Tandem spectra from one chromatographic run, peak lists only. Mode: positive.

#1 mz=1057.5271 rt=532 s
> 889.6258   999
> 890.6328   485
> 891.6238   211
> 845.5833   156
> 96.0577   105
> 846.5837   87
> 629.4630   65
> 506.0673   65
> 889.7501   63
> 892.6133   60

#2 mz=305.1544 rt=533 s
> 305.1533   999
> 263.8912   70
> 90.9744   69
> 281.8977   65
> 262.0418   63
> 303.1507   57
> 232.8642   51
> 196.8615   47
> 303.1392   46
> 282.9006   45

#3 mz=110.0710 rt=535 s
> 110.0695   999
> 91.6593   26

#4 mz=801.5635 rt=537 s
> 801.5701   999
> 274.1808   27
> 707.9301   27
> 303.1727   25
> 140.1151   22
> 797.6204   22
> 633.7029   22
> 601.3821   21
> 311.2957   21
> 415.2642   19

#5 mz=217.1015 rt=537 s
> 217.1016   999
> 199.0555   77

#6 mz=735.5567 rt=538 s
> 227.2018   999
> 665.4370   148
> 409.2546   132
> 731.9508   118
> 732.9650   116
> 249.0601   112
> 137.1082   108
> 438.2703   103
> 133.0856   90
> 175.0490   85

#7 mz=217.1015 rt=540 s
> 217.1029   999
> 126.1004   116
> 125.0892   114

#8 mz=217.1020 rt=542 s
> 80.9471   999
> 135.9185   836
> 158.0666   629
> 176.9442   164
> 95.8550   155

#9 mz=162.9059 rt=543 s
> 117.9628   999
> 139.9621   781
> 109.0714   722

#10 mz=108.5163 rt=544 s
> 108.0772   999
> 108.0917   760

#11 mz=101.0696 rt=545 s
> 101.0702   999
> 101.5029   116
> 101.1085   102
> 100.1136   90
> 101.5599   25

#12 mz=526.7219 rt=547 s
> 190.9001   999
> 208.9032   307
> 358.8085   284
> 509.7499   250
> 308.9710   241
> 359.1323   234
> 315.0937   230
> 325.2044   230
> 176.0704   224
> 222.9710   207

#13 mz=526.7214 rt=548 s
> 190.9041   999
> 107.9676   194
> 103.0731   190
> 492.3051   179
> 210.8882   174
> 208.9188   165
> 243.0967   154
> 186.1026   132
> 188.0817   128
> 278.9822   128

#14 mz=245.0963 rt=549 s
> 245.0976   999
> 175.1187   262
> 227.1772   208
> 227.1114   159
> 201.1224   122
> 187.0938   81
> 176.9861   59

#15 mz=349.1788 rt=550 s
> 349.1813   999
> 185.0364   204
> 308.8795   154
> 343.9664   146
> 155.1405   34
> 347.2118   32

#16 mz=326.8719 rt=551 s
> 158.9632   999
> 90.9765   325
> 245.0159   221
> 251.9133   221
> 163.0966   207
> 216.9052   197
> 325.1414   180
> 213.1450   177
> 281.9084   166
> 279.9023   164

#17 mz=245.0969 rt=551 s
> 243.1139   999
> 175.0808   834
> 203.0925   602
> 206.1445   356

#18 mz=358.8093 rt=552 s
> 190.9010   999
> 208.9179   716
> 288.8331   684
> 357.2216   532
> 357.1816   461
> 181.0471   429
> 210.9040   364

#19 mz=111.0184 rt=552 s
> 111.0918   999
> 110.0721   805
> 110.0570   428
> 111.0612   55

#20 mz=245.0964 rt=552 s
> 205.1086   999
> 204.1258   651
> 124.0871   644
> 158.9659   615
> 186.0979   594
> 125.9784   557
> 176.9694   521
> 164.0810   514
> 200.1053   492

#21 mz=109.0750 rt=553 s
> 109.0751   999
> 99.5136   134

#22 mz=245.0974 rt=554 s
> 245.0976   999
> 185.1019   211
> 204.1087   202
> 124.0860   178
> 129.0520   45
> 164.8119   43
> 213.9601   43

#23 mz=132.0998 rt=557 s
> 132.1006   999
> 86.0964   655
> 115.9662   280
> 99.9266   42

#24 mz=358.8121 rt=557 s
> 132.9842   999
> 190.9306   846
> 255.1535   725
> 208.9086   701
> 301.1527   701
> 190.0392   693
> 257.0945   540
> 190.9074   532
> 188.9020   435
> 357.2255   322

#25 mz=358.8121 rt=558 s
> 190.8935   999
> 108.0071   939
> 299.2533   666
> 243.8480   651
> 191.8961   530
> 208.9106   477
> 190.9206   409
> 357.2200   280
> 108.0727   227
> 184.8878   189

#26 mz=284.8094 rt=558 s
> 261.8892   999
> 263.8885   704
> 214.9479   463
> 279.9076   449
> 215.8848   434
> 148.9572   425
> 116.9700   400
> 240.9099   400
> 192.8681   386
> 281.9091   367

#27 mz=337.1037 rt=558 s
> 337.1007   999
> 335.1505   219
> 151.0911   215
> 335.2913   211
> 190.9168   194
> 235.1371   186
> 101.0559   170
> 176.0449   168
> 167.9167   165
> 335.2113   159

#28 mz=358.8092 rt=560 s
> 208.9086   999
> 190.9017   842
> 162.9079   647
> 191.8987   522
> 299.0014   483
> 357.2179   209
> 190.1465   85

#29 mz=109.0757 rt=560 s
> 109.0760   999
> 109.1360   163
> 109.0984   105

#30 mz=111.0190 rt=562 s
> 110.0705   999
> 111.0845   497
> 111.0528   420
> 111.1061   195

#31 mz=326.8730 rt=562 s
> 158.9632   999
> 90.9785   394
> 261.8958   387
> 191.9016   224
> 325.2743   211
> 258.9563   202
> 263.0534   185
> 245.8786   178
> 203.8615   176
> 258.9058   158

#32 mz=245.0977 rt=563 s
> 245.1014   999
> 187.0765   151
> 162.0740   147
> 203.9655   130

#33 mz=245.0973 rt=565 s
> 124.0841   999
> 90.9745   782
> 109.9902   478

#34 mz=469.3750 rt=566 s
> 469.3792   999
> 275.0980   210
> 211.0432   196
> 298.9961   170
> 144.9871   168
> 247.1614   165
> 390.9447   165
> 133.9799   153
> 181.0045   147
> 344.8133   135

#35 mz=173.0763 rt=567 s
> 173.0779   999
> 137.9265   188

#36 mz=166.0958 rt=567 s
> 166.0982   999
> 124.1101   220
> 149.0811   184
> 126.0869   182
> 123.0939   145
> 125.0794   145

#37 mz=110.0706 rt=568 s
> 110.0685   999
> 99.5097   489

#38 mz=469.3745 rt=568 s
> 469.3796   999
> 203.1461   200
> 239.1547   195
> 431.3964   195
> 467.2901   165
> 115.1067   163
> 336.9854   113
> 243.9368   96
> 357.2224   94
> 302.9429   85

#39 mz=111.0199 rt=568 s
> 108.5189   999

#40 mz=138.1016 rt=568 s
> 138.1018   999
> 138.0612   453
> 137.0702   216
> 137.1024   62

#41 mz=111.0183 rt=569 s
> 99.5116   999

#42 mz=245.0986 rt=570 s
> 107.9684   999
> 135.9718   894
> 226.9722   841
> 175.9585   789
> 204.1514   778
> 185.0609   747
> 90.9782   673
> 228.1081   652
> 167.0652   200

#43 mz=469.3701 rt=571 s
> 287.1677   999
> 299.0191   988
> 346.8053   953
> 225.0725   931
> 298.8813   873
> 155.0812   850
> 408.9915   850
> 420.9606   827
> 162.9057   792
> 284.8178   735

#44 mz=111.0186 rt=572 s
> 83.0618   999

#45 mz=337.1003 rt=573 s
> 337.1018   999
> 335.2281   257
> 190.9012   239
> 335.1657   204
> 290.0835   179
> 335.2053   170
> 240.9705   106
> 315.0283   76

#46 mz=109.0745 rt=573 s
> 109.0754   999
> 98.7184   101
> 98.3105   71
> 104.4182   54

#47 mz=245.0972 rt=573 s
> 80.9488   999
> 124.0867   772
> 148.0864   545
> 107.9632   492

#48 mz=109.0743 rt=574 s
> 109.0764   999
> 109.0577   291
> 108.0749   193

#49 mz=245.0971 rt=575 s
> 245.0986   999
> 162.9698   140
> 221.0124   85
> 95.0458   29

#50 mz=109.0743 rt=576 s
> 109.0765   999
> 108.5182   202
> 109.1010   146
> 108.0808   94

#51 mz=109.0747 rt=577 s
> 109.0772   999
> 91.7975   47

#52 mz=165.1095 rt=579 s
> 124.0873   999
> 83.0652   411
> 149.0689   411

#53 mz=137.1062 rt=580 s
> 137.1058   999
> 118.9599   172

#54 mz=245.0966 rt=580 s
> 158.9622   999
> 226.1633   730
> 204.9877   604
> 124.0881   529
> 151.9798   529
> 118.9682   410
> 75.1068   134

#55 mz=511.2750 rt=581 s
> 142.9360   999
> 281.2950   267
> 271.2723   249
> 160.9518   178
> 509.4965   170
> 226.2307   151
> 134.0900   150
> 300.3231   144
> 107.9665   131
> 282.2717   128

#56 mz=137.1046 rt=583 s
> 137.1071   999
> 120.0787   130
> 100.5898   51

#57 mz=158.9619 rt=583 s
> 90.9758   999
> 158.9588   259

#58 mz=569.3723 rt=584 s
> 200.8989   999
> 405.0367   999
> 158.9642   735
> 186.1188   705
> 504.0351   676
> 215.9986   647
> 501.2247   636
> 80.9491   627
> 357.0443   607
> 511.2808   568

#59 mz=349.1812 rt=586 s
> 349.1808   999
> 347.1780   117
> 123.0558   72
> 310.3516   72
> 275.0843   71
> 180.8756   59
> 271.2038   53
> 266.9747   30

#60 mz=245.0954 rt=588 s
> 245.0994   999
> 124.0876   279
> 176.0742   231
> 164.0837   156
> 107.9683   89

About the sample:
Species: Homo sapiens
Acquired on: maXis
Run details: material: facial skin swab; method: C18 reverse phase, ESI positive, maXis; clinical group: healthy; extract: ethanol-water 1:1
Data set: Shiseido skin samples
